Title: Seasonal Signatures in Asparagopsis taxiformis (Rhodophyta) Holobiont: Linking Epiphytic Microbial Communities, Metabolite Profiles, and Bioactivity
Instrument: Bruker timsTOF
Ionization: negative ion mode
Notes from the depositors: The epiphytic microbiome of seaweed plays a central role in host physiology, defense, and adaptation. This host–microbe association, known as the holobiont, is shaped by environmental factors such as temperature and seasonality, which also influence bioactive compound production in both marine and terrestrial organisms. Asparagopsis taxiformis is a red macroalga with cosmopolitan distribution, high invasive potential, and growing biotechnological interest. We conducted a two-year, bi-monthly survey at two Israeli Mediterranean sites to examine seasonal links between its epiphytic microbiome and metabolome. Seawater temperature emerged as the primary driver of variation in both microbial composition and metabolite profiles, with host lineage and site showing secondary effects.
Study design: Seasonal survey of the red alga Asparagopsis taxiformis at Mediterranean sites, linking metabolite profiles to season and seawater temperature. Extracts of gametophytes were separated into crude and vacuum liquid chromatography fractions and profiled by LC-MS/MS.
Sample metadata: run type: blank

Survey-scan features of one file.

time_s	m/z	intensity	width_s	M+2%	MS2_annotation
612	963.6247	5.8e3	17	-
612	720.2952	5.2e3	11	-
612	953.5962	5.1e3	19	46
612	328.2860	4.0e3	9	-
612	917.6182	2.8e3	17	-
612	734.3098	2.2e3	8	-
614	405.2862	7.6e3	74	-
614	630.5094	5.4e3	26	-
614	456.2725	3.1e3	9	-
616	451.2932	1.2e4	107	-
616	465.3072	4.0e3	51	-
618	375.2935	9.5e4	68	6
618	365.2649	4.3e3	88	44
619	390.3120	5.9e4	82	-
619	393.3735	3.0e3	21	-
621	832.3225	5.3e3	34	-
621	818.3079	3.2e3	34	-
621	641.3063	1.6e3	13	-
623	700.3238	6.7e4	17	6
623	687.3116	3.5e4	17	-
623	395.3892	3.2e4	28	5
623	332.2945	3.8e3	23	-
623	677.2808	2.9e3	17	-
623	768.5979	1.7e3	11	-
625	828.6208	1.9e3	11	-
627	389.3091	2.2e5	79	-
627	216.8330	5.5e3	128	-
627	182.9888	4.4e3	178	-
627	297.2796	2.9e3	45	-
627	392.3119	2.9e3	73	-
627	814.6040	1.7e3	8	-
629	789.5722	1.1e4	24	-
629	522.3926	9.6e3	97	-
629	655.4231	4.4e3	13	-
629	513.9051	4.1e3	13	-
629	765.5283	4.1e3	24	40
629	351.2031	3.9e3	114	-
629	1207.7647	2.2e3	9	-
631	915.5987	1.2e4	11	24
631	775.5563	6.6e3	24	34
631	421.4049	2.1e3	28	-
633	329.2883	1.3e5	124	7
633	391.3107	1.3e4	80	-
633	668.3178	1.1e4	9	-
633	682.3336	7.6e3	9	-
633	975.6251	2.3e3	9	-
633	662.3273	2.2e3	11	-
634	837.5727	1.4e4	17	21
634	823.5564	9.1e3	15	22
634	813.5275	5.3e3	15	45
634	761.5435	3.6e3	13	-
634	750.3040	2.0e3	11	-
636	747.5275	2.8e3	15	-
636	411.1697	2.1e3	82	-
638	328.2864	3.8e3	13	-
640	326.2706	1.8e4	9	-
640	344.2802	4.8e3	15	-
640	607.4569	4.6e3	19	-
640	621.4769	4.4e3	32	-
640	736.2891	4.0e3	15	-
640	734.3097	3.8e3	31	-
640	172.9106	2.3e3	113	-
640	735.5268	2.3e3	73	-
640	726.2593	2.0e3	13	-
640	741.5784	2.0e3	11	-
640	639.5203	1.8e3	38	-
640	710.2648	1.7e3	22	-
640	196.8428	1.7e3	52	-
642	126.9050	1.4e5	164	-
642	112.9857	2.6e4	100	-
642	282.2807	4.9e3	13	-
642	221.1546	2.3e3	133	-
642	760.6203	1.9e3	68	-
644	732.2959	4.5e3	9	-
644	172.8431	4.5e3	67	-
644	409.3115	4.4e3	9	-
644	421.1489	2.1e3	135	-
644	964.6289	2.0e3	9	-
644	673.5052	1.6e3	32	-
646	654.3026	5.5e4	9	-
646	162.9827	1.8e4	7	-
646	534.3032	7.1e3	7	-
646	419.1515	3.7e3	137	-
646	653.5358	2.8e3	50	-
646	622.4788	2.0e3	59	-
648	746.3462	7.4e3	23	-
648	501.4169	4.4e3	49	-
648	721.5010	2.5e3	43	69
648	707.5803	2.5e3	39	-
648	253.0933	2.4e3	72	-
648	731.4361	2.3e3	57	-
649	653.4587	2.1e4	46	49
649	569.3290	6.0e3	21	46
649	821.6460	5.9e3	48	68
649	761.5772	5.0e3	59	-
649	479.3051	4.3e3	43	65
649	561.4387	4.3e3	49	-
649	539.3265	4.2e3	50	-
649	485.2713	3.6e3	74	59
649	515.2816	3.3e3	69	-
649	367.1626	3.0e3	50	-
649	719.5846	2.6e3	15	-
649	773.6327	2.1e3	50	-
649	477.8946	2.0e3	9	-
649	232.9252	1.8e3	17	-
649	618.2811	1.7e3	11	-
649	615.3642	1.6e3	17	-
651	509.3619	1.6e5	61	43
651	694.2704	1.6e5	13	35
651	701.5940	1.4e5	45	22
651	423.0276	7.5e4	17	-
651	677.5497	6.3e4	43	50
651	239.0779	4.3e4	74	-
651	641.5732	3.6e4	49	20
651	587.3394	3.3e4	44	47
651	593.3737	3.2e4	46	21
651	409.0119	1.8e4	19	-
651	658.2924	1.0e4	15	-
651	729.6252	8.6e3	42	28
651	638.2879	6.4e3	17	-
651	241.0748	5.1e3	65	-
651	221.0674	4.9e3	63	-
651	732.3301	4.4e3	24	-
651	718.6121	3.7e3	21	-
651	141.0171	3.6e3	49	-
651	719.4889	3.4e3	17	-
651	299.0446	3.3e3	96	-
651	537.3950	3.3e3	59	44
651	611.3835	3.1e3	39	-
651	510.2630	3.0e3	55	-
651	719.1389	2.6e3	11	-
651	718.8940	2.6e3	15	-
651	340.3226	2.6e3	21	-
651	718.9362	2.6e3	11	-
651	718.9724	2.6e3	11	-
651	719.7501	2.4e3	13	-
651	719.7775	2.4e3	9	-
651	511.2600	2.2e3	106	-
651	719.7230	2.2e3	13	-
651	719.8468	2.2e3	11	-
651	174.0773	2.0e3	46	-
651	720.0472	1.9e3	8	-
651	718.7593	1.9e3	15	-
651	755.4265	1.9e3	25	-
651	705.4745	1.9e3	23	-
651	657.3341	1.8e3	28	-
651	455.2713	1.8e3	59	-
651	902.6944	1.8e3	29	-
651	671.3499	1.8e3	13	-
651	1211.7538	1.6e3	11	-
651	718.5318	1.6e3	13	-
651	601.3558	1.6e3	41	-
653	718.3148	1.7e6	15	5	C38H43F3N7O2S-
653	704.2992	8.2e5	15	5
653	312.2912	3.8e5	17	2
653	473.3852	3.5e5	56	11
653	533.4064	2.5e5	48	13
653	787.5571	2.7e4	15	-
653	1175.7754	2.7e4	15	31
653	551.3628	2.6e4	43	21
653	619.4834	2.1e4	78	-
653	598.2753	2.1e4	15	-
653	715.6095	1.2e4	68	27
653	677.4490	1.0e4	40	33
653	611.3296	1.0e4	55	29
653	977.4611	8.4e3	18	49
653	578.2687	7.5e3	15	-
653	705.5836	7.0e3	33	-
653	597.3682	6.3e3	30	18
653	527.4473	5.8e3	41	-
653	1173.7601	5.6e3	17	-
653	719.5492	5.4e3	19	24
653	963.4462	5.4e3	18	51
653	737.4699	4.9e3	36	30
653	755.5298	2.9e3	21	51
653	845.6367	2.8e3	38	45
653	727.5370	2.8e3	11	-
653	443.1416	2.6e3	67	-
653	718.6918	2.6e3	11	-
653	647.3063	2.5e3	31	-
653	121.0296	2.5e3	40	-
653	585.3599	2.5e3	67	-
653	917.4413	2.3e3	19	-
653	605.4463	2.3e3	50	-
653	719.1639	2.3e3	13	-
653	719.0081	2.2e3	11	-
653	719.8128	2.2e3	11	-
653	718.9614	2.1e3	13	-
653	717.5739	1.9e3	43	-
653	779.5734	1.8e3	31	-
653	680.6205	1.7e3	21	-
653	129.0558	1.7e3	45	-
653	421.2812	1.7e3	25	-
653	653.3577	1.6e3	23	-
655	687.5783	1.2e5	81	-
655	617.4822	1.0e5	78	-
655	533.3522	6.9e4	43	18
655	484.3057	3.2e4	8	-
655	785.6693	3.1e4	60	30
655	579.3575	2.6e4	85	-
